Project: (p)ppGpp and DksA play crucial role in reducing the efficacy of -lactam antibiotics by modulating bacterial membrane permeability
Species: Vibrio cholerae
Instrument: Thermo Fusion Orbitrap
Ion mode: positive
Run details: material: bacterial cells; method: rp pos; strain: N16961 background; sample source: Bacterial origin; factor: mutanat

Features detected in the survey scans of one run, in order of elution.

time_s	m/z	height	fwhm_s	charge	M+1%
8	103.0391	4.3e3	25	-	-
8	146.9376	4.0e3	28	-	-
10	97.0077	3.9e3	7	-	-
11	141.0911	1.0e4	28	-	-
11	237.1844	4.6e3	21	-	-
11	236.2091	3.8e3	25	-	-
11	113.0190	3.8e3	25	-	-
11	139.0503	3.4e3	21	-	-
11	334.1887	3.4e3	12	-	-
11	279.2724	3.0e3	14	-	-
13	242.2196	4.5e3	16	-	-
13	155.0295	3.0e3	16	-	-
15	130.9652	1.7e4	11	-	-
15	158.1257	3.7e3	25	-	-
15	72.0890	3.6e3	21	-	-
15	152.0165	2.6e3	11	-	-
17	115.0389	6.3e3	11	-	-
17	101.0033	4.0e3	18	-	-
19	86.0602	4.2e3	14	-	-
19	146.0812	4.1e3	25	-	-
19	96.0890	3.2e3	21	-	-
19	376.2595	2.7e3	16	-	-
20	183.1015	8.8e3	9	-	-
20	223.1598	5.7e3	14	-	-
20	116.0166	3.3e3	16	-	-
20	294.1782	2.5e3	14	-	-
22	116.1071	4.9e3	25	-	-
22	217.1071	4.9e3	14	-	-
22	191.1795	4.1e3	14	-	-
22	241.1799	3.8e3	23	-	-
22	153.0543	3.4e3	7	-	-
24	253.1799	4.2e3	12	-	-
24	129.0660	4.2e3	16	-	-
24	250.2014	3.9e3	12	-	-
24	284.9286	3.7e3	12	-	-
24	161.9813	3.6e3	14	-	-
24	272.2666	3.6e3	19	-	-
24	136.1203	3.2e3	27	-	-
24	316.1331	3.0e3	9	-	-
24	174.0761	3.0e3	18	-	-
